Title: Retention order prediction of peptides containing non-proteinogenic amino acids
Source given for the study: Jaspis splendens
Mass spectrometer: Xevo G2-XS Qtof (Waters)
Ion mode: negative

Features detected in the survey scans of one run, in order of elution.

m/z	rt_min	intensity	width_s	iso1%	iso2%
184.864	11.50	6.5e2	5	-	-
201.850	11.51	4.3e2	1	-	-
228.852	11.51	3.8e2	4	-	-
198.866	11.51	4.1e2	1	-	-
713.170	11.51	3.7e2	1	-	-
714.189	11.51	2.4e2	2	-	-
637.157	11.52	3.8e2	3	-	-
255.069	11.52	6.2e2	0	-	-
201.866	11.52	4.9e2	1	-	-
713.200	11.52	2.9e2	1	-	-
199.851	11.53	6.9e2	1	-	-
713.181	11.53	4.6e2	2	-	-
637.136	11.53	3.0e2	1	-	-
199.854	11.54	5.3e2	1	-	-
102.932	11.54	3.7e2	2	-	-
99.930	11.54	5.9e2	2	-	-
98.940	11.54	4.3e2	1	-	-
199.847	11.54	5.9e2	2	-	-
198.866	11.54	4.8e2	0	-	-
228.856	11.55	4.1e2	0	-	-
202.858	11.55	3.4e2	4	-	-
184.874	11.55	2.9e2	1	-	-
383.711	11.55	5.0e2	1	-	-
637.178	11.55	2.4e2	1	-	-
198.870	11.56	3.3e2	1	-	-
383.701	11.56	2.4e2	1	-	-
325.183	11.56	2.5e2	1	-	-
201.867	11.56	4.5e2	1	-	-
101.938	11.57	5.5e2	1	-	-
99.933	11.57	2.6e2	2	-	-
199.851	11.57	4.5e2	3	-	-
713.175	11.57	3.5e2	3	-	-
133.034	11.57	2.6e2	1	-	-
184.863	11.57	6.6e2	3	-	-
228.852	11.57	3.7e2	1	-	-
198.860	11.58	4.9e2	1	-	-
182.989	11.58	4.5e2	1	-	-
184.874	11.58	2.9e2	0	-	-
112.986	11.58	5.3e2	3	-	-
637.158	11.58	3.0e2	1	-	-
383.712	11.58	3.6e2	1	-	-
637.140	11.58	3.0e2	1	-	-
199.846	11.59	5.6e2	2	-	-
201.853	11.59	4.1e2	1	-	-
255.072	11.59	6.2e2	2	-	-
637.149	11.59	3.8e2	1	-	-
112.983	11.59	3.4e2	1	-	-
202.856	11.59	2.7e2	2	-	-
98.937	11.59	3.7e2	4	-	-
182.997	11.59	2.6e2	1	-	-
383.705	11.60	3.5e2	1	-	-
144.930	11.60	4.8e2	1	-	-
102.936	11.60	3.2e2	1	-	-
202.867	11.60	2.6e2	1	-	-
199.856	11.60	5.4e2	2	-	-
637.168	11.61	2.4e2	1	-	-
713.189	11.61	3.3e2	3	-	-
325.188	11.62	2.5e2	1	-	-
637.159	11.63	3.8e2	3	-	-
99.935	11.63	2.8e2	1	-	-
255.064	11.63	4.6e2	1	-	-
198.865	11.63	4.4e2	5	-	-
383.714	11.63	3.2e2	1	-	-
384.705	11.63	2.6e2	2	-	-
216.855	11.64	3.2e2	1	-	-
112.982	11.64	2.7e2	1	-	-
98.939	11.64	4.4e2	3	-	-
201.867	11.64	3.1e2	1	-	-
383.699	11.64	3.1e2	2	-	-
198.876	11.65	2.3e2	1	-	-
713.179	11.65	3.1e2	1	-	-
201.873	11.65	2.8e2	1	-	-
115.916	11.65	6.7e2	1	-	-
255.069	11.65	4.5e2	1	-	-
98.935	11.65	3.1e2	2	-	-
117.929	11.65	2.7e2	1	-	-
116.941	11.65	2.4e2	1	-	-
325.182	11.66	4.0e2	1	-	-
144.937	11.66	2.4e2	1	-	-
99.921	11.66	2.9e2	1	-	-
102.931	11.66	3.3e2	1	-	-
713.188	11.66	2.6e2	1	-	-
228.858	11.67	5.0e2	1	19	-
637.162	11.67	3.4e2	2	-	-
228.853	11.67	4.2e2	2	-	-
199.846	11.67	6.5e2	1	-	-
255.067	11.67	6.3e2	1	-	-
184.874	11.67	2.4e2	0	-	-
102.935	11.68	3.9e2	2	-	-
202.860	11.68	3.5e2	1	-	-
383.711	11.68	3.4e2	1	-	-
145.923	11.68	2.9e2	0	-	-
102.938	11.68	2.5e2	1	-	-
713.178	11.68	3.4e2	2	-	-
117.928	11.69	2.8e2	1	-	-
182.987	11.69	2.8e2	1	-	-
184.857	11.69	2.6e2	1	-	-
199.851	11.69	4.7e2	1	-	-
255.067	11.69	4.7e2	1	-	-
713.190	11.70	3.0e2	1	-	-
182.991	11.70	3.0e2	1	-	-
184.868	11.70	4.5e2	2	-	-
638.156	11.70	2.4e2	0	-	-
184.864	11.70	6.7e2	2	-	-
199.858	11.70	3.2e2	1	-	-
325.185	11.70	4.5e2	1	-	-
255.071	11.70	3.8e2	1	-	-
185.863	11.70	2.5e2	1	-	-
144.929	11.71	6.2e2	1	-	-
234.819	11.71	2.5e2	1	-	-
112.985	11.71	4.2e2	7	-	-
713.167	11.71	2.4e2	1	-	-
255.064	11.71	5.2e2	2	-	-
383.701	11.71	4.2e2	1	-	-
637.154	11.71	3.7e2	1	-	-
102.929	11.71	2.7e2	1	-	-
202.864	11.72	2.3e2	1	-	-
198.863	11.72	4.8e2	2	18	-
199.846	11.72	2.9e2	1	-	-
182.986	11.72	3.6e2	1	-	-
98.942	11.72	2.7e2	1	-	-
184.860	11.73	5.6e2	1	-	-
199.852	11.73	5.8e2	1	-	-
115.929	11.73	2.7e2	1	-	-
383.709	11.73	5.4e2	1	-	-
637.165	11.73	3.5e2	1	-	-
198.870	11.74	4.2e2	1	-	-
145.919	11.74	2.3e2	1	-	-
228.851	11.74	3.9e2	3	-	-
202.854	11.74	2.7e2	1	-	-
184.875	11.74	2.4e2	1	-	-
485.289	11.75	2.4e2	1	-	-
637.153	11.75	3.0e2	2	-	-
198.863	11.75	4.8e2	0	-	-
145.923	11.75	2.8e2	1	-	-
184.870	11.76	5.2e2	3	-	-
713.193	11.76	3.0e2	2	-	-
255.069	11.76	4.0e2	1	-	-
255.060	11.76	3.3e2	1	-	-
216.860	11.77	2.5e2	1	-	-
117.927	11.77	2.8e2	2	-	-
228.852	11.77	2.7e2	1	-	-
713.177	11.77	2.6e2	1	-	-
637.162	11.77	3.5e2	1	-	-
98.936	11.77	2.4e2	1	-	-
199.859	11.78	3.9e2	1	-	-
713.206	11.78	3.4e2	1	-	-
325.183	11.78	4.7e2	3	-	-
713.184	11.79	3.9e2	1	-	-
198.872	11.79	3.9e2	1	-	-
637.152	11.79	2.9e2	2	-	-
216.855	11.79	2.7e2	1	-	-
255.071	11.79	5.8e2	2	-	-
144.930	11.79	3.4e2	1	-	-
116.936	11.79	4.0e2	1	-	-
198.867	11.79	3.9e2	2	-	-
713.192	11.80	4.2e2	0	-	-
485.291	11.81	2.9e2	1	-	-
325.177	11.81	4.0e2	1	-	-
228.853	11.81	4.7e2	2	-	-
98.938	11.81	3.4e2	2	-	-
713.193	11.81	2.5e2	0	-	-
202.859	11.82	4.4e2	1	-	-
184.859	11.82	3.2e2	1	-	-
199.851	11.82	6.2e2	2	-	-
255.065	11.82	5.8e2	5	-	-
228.855	11.82	5.1e2	1	-	-
339.200	11.82	2.5e2	1	-	-
112.984	11.83	4.5e2	1	-	-
383.716	11.83	3.5e2	1	-	-
102.931	11.83	2.8e2	1	-	-
228.862	11.83	2.6e2	1	-	-
117.927	11.83	3.3e2	1	-	-
98.942	11.83	2.4e2	1	-	-
182.984	11.83	2.4e2	1	-	-
112.988	11.84	4.5e2	2	-	-
637.154	11.84	4.4e2	2	-	-
713.185	11.84	3.7e2	1	-	-
325.173	11.84	2.7e2	1	-	-
182.991	11.84	3.2e2	1	-	-
185.865	11.84	2.4e2	1	-	-
325.190	11.84	4.7e2	1	-	-
325.186	11.85	6.8e2	0	-	-
255.067	11.85	4.4e2	1	-	-
198.871	11.85	2.5e2	1	-	-
184.863	11.85	6.9e2	3	-	-
115.934	11.85	2.8e2	1	-	-
383.713	11.85	2.6e2	1	-	-
713.193	11.86	3.3e2	3	-	-
228.855	11.86	3.5e2	2	-	-
182.987	11.86	3.2e2	2	-	-
202.860	11.86	2.7e2	1	-	-
383.702	11.87	2.7e2	1	-	-
116.935	11.87	4.6e2	1	-	-
325.192	11.87	6.6e2	2	-	-
198.860	11.87	2.4e2	1	-	-
485.286	11.88	2.5e2	1	-	-
182.989	11.88	2.7e2	1	-	-
255.072	11.88	3.7e2	1	-	-
101.942	11.89	2.8e2	2	-	-
